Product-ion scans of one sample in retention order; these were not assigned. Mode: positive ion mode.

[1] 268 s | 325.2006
Very strong, above 50% of base peak: 193.1220
Strong, 20-50%: 107.0857; 109.1013; 119.0854; 121.1010; 123.0804; 125.0960; 135.0806; 137.0959; 145.1011; 147.1167; 149.0958; 151.0751; 151.1114; 153.0904; 155.1068; 163.1115; 179.1065; 189.1118; 191.1065; 261.1834; 289.1790; 307.1898; 325.1973
Medium, 5-20%: 105.0702; 111.0807; 123.1170; 127.1116; 131.0852; 133.1006; 135.1167; 149.1320; 159.1170; 205.1217; 209.1165; 243.1737

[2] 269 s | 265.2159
Very strong, above 50% of base peak: 109.1013; 123.1168; 265.2157
Strong, 20-50%: 107.0859; 121.1012; 135.1167; 137.1324; 173.1321; 247.2058
Medium, 5-20%: 105.0702; 109.0650; 119.0857; 123.0805; 131.0850; 133.1012; 135.0805; 139.1113; 145.1011; 147.1168; 149.0962; 149.1323; 151.1114; 151.1480; 159.1167; 163.1114; 163.1479; 167.1065; 177.1273; 181.1218; 191.1428; 195.1374; 209.0439; 209.1530; 229.1949; 247.1688
Weak, below 5%: 121.0647

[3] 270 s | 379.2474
Very strong, above 50% of base peak: 379.2457
Strong, 20-50%: 107.0855; 109.1014; 113.0598; 119.0855; 121.1014; 125.0961; 127.1117; 133.1009; 135.0802; 147.1163; 149.0957; 149.1325; 153.0904; 209.1164; 211.1683; 221.0808; 259.1684; 293.1374; 361.2356
Medium, 5-20%: 109.0649; 123.0808; 123.1173; 131.0854; 135.1168; 139.0751; 145.1010; 155.1065; 163.1107; 165.1274; 173.1331; 195.1012; 207.1376; 221.1526; 239.0901; 343.2256

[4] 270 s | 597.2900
Very strong, above 50% of base peak: 409.1813; 579.3497; 597.2883
Strong, 20-50%: 211.0936; 423.1956; 437.2131; 439.2289
Medium, 5-20%: 125.0963; 183.0625; 189.1122; 197.0782; 213.1123; 227.1271; 353.2302; 409.2619; 479.2621; 561.3350
Weak, below 5%: 236.1146

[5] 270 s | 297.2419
Very strong, above 50% of base peak: 107.0858; 109.1013; 121.1012; 127.1118; 135.1167; 149.1322; 261.2202
Strong, 20-50%: 111.0805; 123.1169; 137.1320; 147.1166; 159.1155; 163.1113; 233.2264; 243.2099; 279.2309
Medium, 5-20%: 105.0702; 119.0855; 125.0960; 131.0855; 133.1012; 139.0753; 145.1008; 151.1117; 151.1477; 153.0916; 153.1273; 157.0853; 161.1320; 163.1481; 167.1065; 167.1426; 173.1324; 177.1269; 177.1638; 191.1421

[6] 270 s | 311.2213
Very strong, above 50% of base peak: 107.0858; 109.1013; 121.1010; 133.1010; 149.1323; 155.1064; 275.2000; 293.2099
Strong, 20-50%: 105.0701; 111.0441; 111.0806; 119.0856; 123.0805; 123.1168; 125.0961; 127.1117; 131.0856; 135.1168; 137.0959; 139.0751; 139.1114; 145.1007; 147.1165; 149.0960; 151.1117; 159.1164; 163.1116; 165.1272; 167.1065; 177.1272; 181.1218; 209.1167; 229.1948; 247.2049; 257.1895; 265.2163

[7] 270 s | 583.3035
Very strong, above 50% of base peak: 583.3049
Strong, 20-50%: 395.2032
Medium, 5-20%: 125.0960; 183.0993; 197.0784; 211.0940; 213.1119; 227.1270; 409.2174; 423.1950; 437.2130
Weak, below 5%: 107.0855; 121.1011; 123.0417; 135.0800; 169.0826; 171.1004; 175.0959; 189.1110; 193.0829; 245.1375; 249.1068; 353.2264; 367.2065; 373.2191

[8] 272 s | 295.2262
Very strong, above 50% of base peak: 109.1013; 133.1010; 137.0959; 151.1115; 277.2154
Strong, 20-50%: 105.0700; 107.0856; 119.0855; 121.1012; 123.1166; 125.0961; 135.1166; 147.1165; 149.1323; 159.1167; 163.1114; 167.1062; 177.1268; 179.1064; 249.2210; 259.2051; 295.2256
Medium, 5-20%: 111.0804; 123.0804; 131.0852; 139.1115; 145.1008; 153.1272; 161.1323; 165.1270; 175.1114; 175.1480; 221.1165; 241.1943; 249.0781; 272.0940

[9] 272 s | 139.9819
Very strong, above 50% of base peak: 116.9661; 139.9819
Weak, below 5%: 111.9686

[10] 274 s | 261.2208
Very strong, above 50% of base peak: 149.0959; 243.2102; 261.2206
Strong, 20-50%: 121.1012; 161.1322
Medium, 5-20%: 105.0702; 107.0858; 109.0653; 109.1013; 119.0857; 123.1169; 131.0854; 133.1010; 135.0805; 135.1165; 137.0960; 145.1008; 147.1165; 149.0234; 149.1319; 159.1166; 163.1115; 163.1475; 173.1320; 175.1475; 177.1274; 187.1481; 191.1423; 233.2256; 243.1371
Weak, below 5%: 151.1114; 151.1480; 165.1272; 201.1633; 205.1577; 215.1792

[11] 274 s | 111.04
Very strong, above 50% of base peak: 111.0806
Strong, 20-50%: 111.0442; 111.0919

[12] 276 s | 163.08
Very strong, above 50% of base peak: 105.0337; 139.9819
Strong, 20-50%: 116.9662

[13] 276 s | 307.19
Very strong, above 50% of base peak: 307.1871
Strong, 20-50%: 165.0907; 191.1058; 289.1793
Medium, 5-20%: 105.0702; 107.0857; 109.0650; 109.1016; 111.0808; 119.0856; 121.1014; 123.0806; 125.0960; 135.0803; 137.0595; 137.0957; 141.0908; 145.1007; 149.0956; 151.0752; 151.1117; 153.0906; 163.0751; 163.1111; 177.1274; 179.1063; 243.1744; 245.0699; 261.1844; 271.1690; 289.2149
Weak, below 5%: 133.1006; 135.1166; 165.1259; 191.1435; 205.1212

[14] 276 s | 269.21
Very strong, above 50% of base peak: 141.1271; 251.2004
Strong, 20-50%: 107.0857; 121.1013; 123.1168; 135.0801; 215.1792; 233.1895
Medium, 5-20%: 109.1014; 111.0804; 117.0699; 119.0855; 121.0647; 123.0803; 125.0961; 131.0850; 133.1011; 135.1166; 137.0957; 137.1324; 139.0748; 140.0467; 145.1009; 149.0956; 149.1322; 153.0909; 155.0698; 159.1163; 167.1062; 173.1325; 191.1785; 205.1947; 223.2058
Weak, below 5%: 109.0649; 157.0126; 223.1688

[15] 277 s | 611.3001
Very strong, above 50% of base peak: 611.2996
Strong, 20-50%: 211.0937; 423.1967; 437.2134
Medium, 5-20%: 197.0780; 213.1116; 227.1272
Weak, below 5%: 125.0958; 171.1007; 175.0952; 189.1116; 225.1084; 249.1091; 367.2097; 401.2138; 409.2168; 439.2274; 451.2253; 593.3177

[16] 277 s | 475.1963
Very strong, above 50% of base peak: 149.0595; 163.0750
Strong, 20-50%: 105.0337; 415.1848; 429.3356
Medium, 5-20%: 117.0910; 149.0230; 161.0359; 193.0860; 223.0945; 355.1634; 411.3248
Weak, below 5%: 107.0856; 109.1015; 119.0855; 121.1015; 133.1009; 135.1167; 147.1165; 205.1218; 359.1236

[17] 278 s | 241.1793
Very strong, above 50% of base peak: 107.0858; 135.1166; 149.1323; 159.1165
Strong, 20-50%: 109.1014; 111.0806; 117.0698; 121.1013; 131.0856; 133.1010; 194.9431; 195.1367; 195.1736; 223.1689
Medium, 5-20%: 105.0336; 105.0702; 109.0648; 111.0444; 113.0963; 123.0811; 123.1167; 125.0960; 135.0801; 137.0960; 139.1120; 151.1121; 167.1059; 177.1270; 177.1638; 205.1235; 205.1586; 217.9589; 223.1323
Weak, below 5%: 153.0912; 163.1479; 185.1320

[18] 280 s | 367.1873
Very strong, above 50% of base peak: 180.9893
Medium, 5-20%: 152.9945; 162.9788
Weak, below 5%: 134.9838; 198.9999; 223.0961; 225.0753; 237.0517

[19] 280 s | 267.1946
Very strong, above 50% of base peak: 125.0960
Strong, 20-50%: 107.0857; 133.1010
Medium, 5-20%: 109.0649; 109.1015; 111.0806; 119.0857; 121.1012; 123.0803; 135.0803; 135.1168; 137.0959; 141.0907; 147.1168; 151.0393; 151.1116; 175.1480; 211.0573; 221.1901; 249.1482; 249.1843; 267.1954
Weak, below 5%: 105.0704; 123.1168; 139.1113; 145.1007; 149.0963; 153.0907; 161.1322; 163.1117; 165.0909; 165.1270; 167.1064; 203.1783; 209.1162; 221.1539

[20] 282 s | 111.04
Very strong, above 50% of base peak: 111.0806
Strong, 20-50%: 111.0442; 111.0921

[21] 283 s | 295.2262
Very strong, above 50% of base peak: 165.1272; 277.2156; 295.2259
Strong, 20-50%: 109.1013; 113.0962; 151.1115
Medium, 5-20%: 105.0701; 107.0858; 109.0649; 111.0806; 119.0855; 121.1012; 123.0804; 123.1167; 125.0961; 131.0853; 133.1010; 135.0803; 135.1167; 137.0959; 139.1119; 147.1164; 149.0962; 149.1323; 161.1321; 163.1115; 163.1480; 171.1163; 175.1116; 175.1477; 179.1427; 207.1379; 231.2102; 241.1945; 249.2202; 259.2052

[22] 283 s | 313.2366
Very strong, above 50% of base peak: 277.2156; 295.2261
Strong, 20-50%: 165.1271
Medium, 5-20%: 105.0702; 107.0856; 109.1013; 113.0962; 119.0854; 121.1013; 125.0960; 133.1011; 147.1168; 149.0961; 151.1116; 189.1118; 259.2051
Weak, below 5%: 111.0808; 123.0810; 123.1169; 127.1117; 131.0853; 135.1165; 137.0958; 139.1115; 149.1322; 155.1063; 161.1322; 169.1224; 171.1014; 175.1482; 179.1423; 207.1374; 231.2104; 241.1944; 249.2204; 295.2813

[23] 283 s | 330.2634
Very strong, above 50% of base peak: 107.0856; 109.1013; 121.1011; 277.2155
Strong, 20-50%: 105.0702; 111.0806; 119.0854; 123.1168; 125.0959; 133.1012; 135.1169; 137.0957; 139.1114; 147.1163; 149.1321; 151.1113; 155.1062; 161.1325; 165.1272; 173.1169; 193.1220; 259.2052; 295.2256
Medium, 5-20%: 117.0701; 123.0805; 131.0855; 135.0801; 149.0957; 153.0905; 159.1165; 173.1320; 175.1111; 175.1471; 189.1116; 241.1949; 294.2140

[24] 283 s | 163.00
Very strong, above 50% of base peak: 105.0337; 139.9819
Strong, 20-50%: 116.9662
Weak, below 5%: 107.0855

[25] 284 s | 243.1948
Very strong, above 50% of base peak: 109.1013; 121.1012; 123.1169; 133.1008; 189.1634
Strong, 20-50%: 105.0704; 107.0858; 111.1166; 119.0856; 147.1165; 179.1793; 197.1895
Medium, 5-20%: 109.0652; 111.0806; 113.0964; 123.0804; 125.0960; 131.0856; 135.1169; 137.0960; 145.1007; 151.1118; 159.0441; 159.1162; 161.1322; 165.1642; 173.1321; 207.1746
Weak, below 5%: 117.8439

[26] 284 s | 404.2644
Very strong, above 50% of base peak: 189.1119; 369.2266
Strong, 20-50%: 125.0961; 171.1011; 227.1275
Medium, 5-20%: 107.0858; 109.1013; 143.1066; 153.0906; 163.0754; 201.1478; 207.0645; 245.1381; 295.1894; 346.2433; 387.2377
Weak, below 5%: 119.0854; 123.0804; 135.0803; 149.0233; 149.0590; 155.1063; 199.1333; 277.1787; 295.2245; 345.1151; 363.1249

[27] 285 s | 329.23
Very strong, above 50% of base peak: 155.0700; 229.1945; 247.2051; 265.2155; 293.2101
Strong, 20-50%: 107.0859; 109.1013; 121.1013; 135.0806; 149.0958; 153.0908; 205.1947; 275.1996
Medium, 5-20%: 105.0702; 109.0650; 111.0807; 119.0855; 123.1170; 125.0962; 127.1117; 129.0545; 131.0854; 133.1007; 135.1164; 137.0598; 137.0958; 139.0751; 145.1008; 147.1168; 159.1162; 163.1112; 163.1478; 167.1067; 219.2102; 251.2004; 257.1895

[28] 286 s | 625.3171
Very strong, above 50% of base peak: 437.2136; 625.3177
Strong, 20-50%: 211.0937
Medium, 5-20%: 227.1273
Weak, below 5%: 125.0961; 189.1118; 249.1086; 415.2316

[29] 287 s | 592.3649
Very strong, above 50% of base peak: 137.0595
Strong, 20-50%: 125.0960; 138.0630; 175.0745; 189.1116; 203.1058; 205.0494; 227.1271; 245.1383; 247.0598
Medium, 5-20%: 151.0752; 152.0785; 171.0803; 171.1004; 176.0780; 189.0903; 190.0938; 204.1096; 206.0526; 248.0641; 369.2281; 387.2341; 399.2365
Weak, below 5%: 109.0652; 109.1012; 121.1015; 133.1008; 139.1122; 153.0901; 155.1061; 163.0751; 183.1013; 192.1099; 201.0550; 228.1313; 229.1419

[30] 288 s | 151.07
Very strong, above 50% of base peak: 105.0338; 106.0371; 107.0395
Weak, below 5%: 107.0857

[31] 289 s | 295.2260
Very strong, above 50% of base peak: 179.1427; 277.2158; 295.2262
Strong, 20-50%: 105.0701; 107.0857; 109.1014; 119.0855; 121.1013; 127.1117; 133.1010; 147.1167; 151.1114; 165.1271
Medium, 5-20%: 109.0649; 111.0805; 123.0804; 123.1171; 125.0961; 131.0856; 135.0806; 135.1167; 145.1009; 149.0957; 149.1323; 153.1272; 157.1007; 159.1167; 161.1324; 163.1114; 175.1117; 175.1476; 195.1372; 231.2103; 241.1947; 249.2203; 259.2051

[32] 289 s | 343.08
Very strong, above 50% of base peak: 105.0337; 149.0595
Medium, 5-20%: 106.0370; 150.0628; 150.9838; 212.9840; 238.9999; 264.9987; 265.0161; 266.0189; 267.0157; 283.0257; 284.0287
Weak, below 5%: 182.9737; 214.9845; 220.9890; 221.9921; 226.9844; 240.0024; 285.0266

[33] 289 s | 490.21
Very strong, above 50% of base peak: 105.0337; 149.0596; 334.0953; 475.1057
Strong, 20-50%: 371.0794
Medium, 5-20%: 197.0117; 267.0535; 273.0772; 476.1080
Weak, below 5%: 150.0631; 179.0015; 195.0491; 215.0224; 229.0740; 263.0928; 285.0639; 327.0540; 345.0634; 351.1818; 353.0687; 389.0904

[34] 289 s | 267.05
Very strong, above 50% of base peak: 197.0118
Strong, 20-50%: 179.0012; 215.0223
Medium, 5-20%: 105.0337; 155.0699; 214.9865; 267.0531
Weak, below 5%: 107.0857; 109.1012; 119.0855; 121.1014; 123.0808; 123.1166; 133.1015; 147.1165; 151.1118; 153.9919; 160.9907; 164.9956; 167.1426; 209.1169; 226.9842; 249.1845; 264.9999

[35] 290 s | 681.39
Very strong, above 50% of base peak: 245.0468; 349.1443
Strong, 20-50%: 149.0594; 267.0674; 311.1248; 367.1478; 367.1897; 493.2403
Medium, 5-20%: 211.0931; 227.1269; 253.0510; 259.0621; 261.0409; 265.0524; 267.1188; 271.0623; 283.0259; 283.0623; 285.0781; 301.0729; 331.1359; 337.1032; 347.1300; 351.1604; 385.1671; 437.2094
Weak, below 5%: 105.0338; 125.0960; 189.1126; 215.0364; 227.0362; 229.0526; 263.0565; 265.0162; 283.1136; 365.1382

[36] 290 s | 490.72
Very strong, above 50% of base peak: 105.0337; 149.0595; 334.0954; 475.1054
Strong, 20-50%: 371.0794
Medium, 5-20%: 197.0118; 267.0533; 273.0772; 345.0632; 476.1097
Weak, below 5%: 150.0630; 179.0015; 215.0223; 285.0638; 327.0526; 353.0688; 389.0902

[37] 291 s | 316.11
Very strong, above 50% of base peak: 149.0595; 150.0629
Strong, 20-50%: 105.0337
Medium, 5-20%: 106.0370

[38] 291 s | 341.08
Very strong, above 50% of base peak: 105.0338; 149.0596
Strong, 20-50%: 281.0304; 285.0752
Medium, 5-20%: 148.9888; 165.0180; 183.0287; 210.9886; 218.9940; 237.0043; 263.0198
Weak, below 5%: 106.0368; 150.0630; 180.9782; 192.9779; 211.9869; 264.0192

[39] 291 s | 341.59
Very strong, above 50% of base peak: 105.0337; 149.0595
Strong, 20-50%: 283.0256
Medium, 5-20%: 150.9839; 212.9842; 220.9893; 238.9995; 265.0152
Weak, below 5%: 165.0178; 182.9734; 194.9735; 237.0040; 281.0304; 285.0754

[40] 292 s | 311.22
Very strong, above 50% of base peak: 155.1064; 293.2103
Strong, 20-50%: 109.1013; 119.0855; 123.0804; 133.1012; 137.0960; 151.1115; 275.2000
Medium, 5-20%: 105.0701; 107.0859; 109.0650; 111.0806; 113.0600; 121.1013; 123.1168; 125.0961; 127.1116; 131.0854; 135.0802; 135.1167; 137.0596; 139.1120; 147.1167; 149.0961; 159.1166; 163.1116; 173.1320; 177.1266; 183.1373; 229.1947; 239.0911; 247.2050; 251.1998; 265.2155; 293.1389

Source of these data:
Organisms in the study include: Homo sapiens, Felis catus
Acquired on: qExactive
Preparation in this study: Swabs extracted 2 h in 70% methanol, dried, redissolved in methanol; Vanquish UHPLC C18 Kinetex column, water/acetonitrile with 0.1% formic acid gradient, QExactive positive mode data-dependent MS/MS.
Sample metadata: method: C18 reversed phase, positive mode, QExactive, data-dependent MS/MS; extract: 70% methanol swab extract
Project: Fermentation Festival Samples GNPS
Keywords: Fermentation
